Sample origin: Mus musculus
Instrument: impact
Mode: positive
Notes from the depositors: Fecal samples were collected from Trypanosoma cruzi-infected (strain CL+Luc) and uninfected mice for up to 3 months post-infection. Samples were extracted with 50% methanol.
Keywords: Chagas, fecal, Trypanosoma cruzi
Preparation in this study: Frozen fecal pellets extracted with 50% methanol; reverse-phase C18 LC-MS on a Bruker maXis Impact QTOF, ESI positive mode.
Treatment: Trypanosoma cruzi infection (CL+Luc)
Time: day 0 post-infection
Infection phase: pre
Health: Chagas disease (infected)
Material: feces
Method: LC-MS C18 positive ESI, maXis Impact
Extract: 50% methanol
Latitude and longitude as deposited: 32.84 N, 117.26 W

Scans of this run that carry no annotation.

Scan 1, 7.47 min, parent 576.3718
strong (>30%): 576.370
medium (5-30%): 540.359 131.075 540.862
weak (<5%): 103.080 175.137 541.362 573.383 117.095 541.865 265.051 140.069 259.135 547.870

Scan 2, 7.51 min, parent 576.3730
strong (>30%): 576.371
weak (<5%): 117.096 540.360 547.366 175.136 540.855 131.075 433.237 491.284 81.039 99.084 313.277 375.208 313.200 103.080 574.388 389.258 547.877 540.321 317.153 233.177 157.122

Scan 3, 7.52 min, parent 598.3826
strong (>30%): 598.383
weak (<5%): 117.095 562.376 569.380 569.886 175.139 361.180 419.230 477.268 313.200 535.312 131.075 255.160 570.378 103.044 593.349 103.081 457.329 303.150 99.086 595.457 135.122 267.142 87.050 101.101 403.225 478.269 157.110 233.176 331.212

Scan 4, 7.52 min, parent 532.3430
strong (>30%): 532.343 496.334 496.835
medium (5-30%): 497.335
weak (<5%): 131.076

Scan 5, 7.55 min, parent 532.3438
strong (>30%): 532.342 496.333
medium (5-30%): 496.830 497.334 131.074
weak (<5%): 230.119 259.141 505.335 145.089

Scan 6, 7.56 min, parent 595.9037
strong (>30%): 117.096 592.396 562.370 361.179 569.374 175.138 593.365 131.077 313.205 477.265
medium (5-30%): 205.115 439.198 594.351

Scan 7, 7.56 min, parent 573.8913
strong (>30%): 433.239 117.096 549.321 547.366 103.044 540.861 540.354 389.255 313.197 313.275 547.862 375.200 491.290 265.047

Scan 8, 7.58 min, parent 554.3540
strong (>30%): 554.355
medium (5-30%): 145.090
weak (<5%): 518.344 525.851 313.276 175.136 525.352 518.846 157.127 117.092 331.171 526.360

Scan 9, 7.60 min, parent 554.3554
strong (>30%): 554.355
medium (5-30%): 525.356
weak (<5%): 145.090 525.847 117.095 313.277 447.257 99.086 526.355 87.049 518.324 313.204 95.091 389.207 389.254 186.125 252.132 255.162 157.104

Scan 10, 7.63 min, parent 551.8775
strong (>30%): 525.352 525.856 447.257 389.212 313.276 131.075 518.338 331.174 117.096
medium (5-30%): 313.203 101.066 175.138 505.306

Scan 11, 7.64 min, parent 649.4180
strong (>30%): 649.415
medium (5-30%): 613.405 131.074 613.903 614.406
weak (<5%): 117.096 647.452 335.263 646.419 103.082 233.182 645.875 164.099

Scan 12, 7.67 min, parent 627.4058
strong (>30%): 627.403
medium (5-30%): 591.393 591.889 131.074
weak (<5%): 117.096 335.193 592.397 317.182 175.139 591.311 103.079 579.366 598.897

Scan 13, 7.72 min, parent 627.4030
strong (>30%): 627.402
weak (<5%): 175.137 117.095 598.897 535.312 591.388 419.226 598.407 157.108 389.249 477.266 233.180 303.142 103.043 361.187 99.086 87.048 591.900 313.202 447.292 131.074 291.214 478.272 335.197 487.328 576.390 593.361 200.027 625.434 429.283 599.368

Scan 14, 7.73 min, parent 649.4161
strong (>30%): 649.416
weak (<5%): 233.178 117.094 103.045 175.136 99.087 613.894 186.128 471.386 579.339 613.400 637.373 647.412 620.408 646.404 335.257 621.417 405.211 157.105 521.291 165.091 347.167 487.325 620.911 638.389 157.130 313.194 371.245 255.159 429.286

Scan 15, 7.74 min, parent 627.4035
strong (>30%): 627.402
weak (<5%): 117.096 175.138 131.075 103.044 361.184 419.224 598.402 477.271 598.905 591.393 535.306 87.049 591.900 255.159 599.410 317.183 313.199 593.346 115.079 371.237 331.213 186.127 233.179 389.254 269.021 157.108 104.048 303.143 267.136 536.321 234.180

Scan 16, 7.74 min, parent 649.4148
strong (>30%): 649.415
weak (<5%): 175.136 117.095 620.415 463.250 471.383 131.074 637.381 313.201 103.045 579.332 647.398 347.169 87.051 647.352 521.290 638.390 389.253 186.129 331.214 472.385 620.920 81.036 447.294 646.414 405.217 613.923 613.406 314.205 255.175 289.129 371.236

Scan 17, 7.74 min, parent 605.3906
strong (>30%): 605.388
medium (5-30%): 165.095
weak (<5%): 117.094 569.381 103.043 175.137 576.391 433.242 131.074 569.875 375.205 99.085 265.057 233.176 491.287 157.107 335.191 549.318 603.396 570.389 317.157 459.251 313.202 576.903 339.291 115.082 602.715 603.330 317.188

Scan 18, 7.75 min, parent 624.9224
strong (>30%): 622.029 117.095 175.137 621.414 598.903 361.188
medium (5-30%): 621.914 419.229 147.067 99.086 623.037 598.397 131.074 313.202 593.345 103.044 447.293 591.389 591.885 233.178 535.314 558.020 205.110 389.251 255.158 67.068 477.264 119.077 157.126 429.284

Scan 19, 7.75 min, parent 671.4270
strong (>30%): 671.429
medium (5-30%): 117.096
weak (<5%): 175.138 196.136 669.392 214.148 635.386 642.428 210.150 429.283 131.074 507.282 228.161 635.878 348.290 565.317 654.434 389.250 275.121

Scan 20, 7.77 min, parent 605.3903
strong (>30%): 605.390
weak (<5%): 165.096 117.095 175.136 576.884 576.382 265.051 433.241 375.201 569.380 255.161 166.099 603.330 389.255 569.875 103.044 491.287 459.250 549.324 157.110 547.704 602.057 447.295 131.075 233.171 99.084 602.717 317.157 339.284 603.403

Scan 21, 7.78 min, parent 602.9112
strong (>30%): 117.096 576.382 175.137 165.095 491.285 549.325 433.242 375.200 576.891 103.045 265.048 233.178 569.378
medium (5-30%): 599.910 389.254 599.394 471.349 547.689 108.090 99.087 317.162 87.048 371.244 569.885 313.200 157.121 459.246 331.209

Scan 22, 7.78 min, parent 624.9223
strong (>30%): 622.029 621.414 175.137 117.095
medium (5-30%): 593.356 477.264 598.903 419.224 621.924 233.180 591.384 269.021 205.111 303.148 103.043 389.260 157.105 540.013 279.234 331.216 535.306 623.376 313.206 623.031 108.091 131.075

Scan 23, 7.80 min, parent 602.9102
strong (>30%): 175.137 117.094 576.391 375.201 433.242 599.399 491.280 103.044 599.902 157.127 165.094 87.049 389.253 600.399 576.894 459.249 549.328 317.164 115.082
medium (5-30%): 233.179 599.859 577.385 255.156 601.406

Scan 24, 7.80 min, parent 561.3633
strong (>30%): 561.363
medium (5-30%): 525.351 525.852 526.361 558.025 131.073 558.357
weak (<5%): 558.692 559.357 526.862 117.095 461.269 525.239

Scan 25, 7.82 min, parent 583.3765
strong (>30%): 583.376
medium (5-30%): 145.089 554.377
weak (<5%): 547.366 175.135 117.096 99.085 339.288 554.872 331.174 331.216 505.302 117.058 558.682 313.199 555.383 563.335 192.066 135.125 87.049

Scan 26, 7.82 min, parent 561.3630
strong (>30%): 561.364 525.354
medium (5-30%): 525.855 558.358 558.019 526.352 131.074
weak (<5%): 117.094 559.334 558.687 526.856 559.382 157.128

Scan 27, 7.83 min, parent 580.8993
strong (>30%): 339.292 175.138 117.095 554.871 554.379 145.090 563.338 331.177 117.060 389.219 487.316 447.258 331.205 174.061 340.293
medium (5-30%): 157.127 255.164

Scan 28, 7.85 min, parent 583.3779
strong (>30%): 583.376
weak (<5%): 554.369 554.874 339.293 117.096 175.136 505.303 117.060 389.254 131.076 563.345 313.200 389.216 555.377 99.085 545.342 145.089 233.176 447.255 331.177

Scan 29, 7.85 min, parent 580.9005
strong (>30%): 554.372 577.387 117.095 145.090 117.057 389.216 331.174 447.261 233.175 554.875
medium (5-30%): 339.296 175.136 389.252 505.298 448.264 579.339 390.248 340.294 142.942

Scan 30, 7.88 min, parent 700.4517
strong (>30%): 700.450
medium (5-30%): 117.096 175.137
weak (<5%): 131.075 664.939 233.181 664.438 186.127 681.405 103.043 306.280 449.238 671.451 157.128 137.113 108.092 99.085 157.106 389.259 682.406
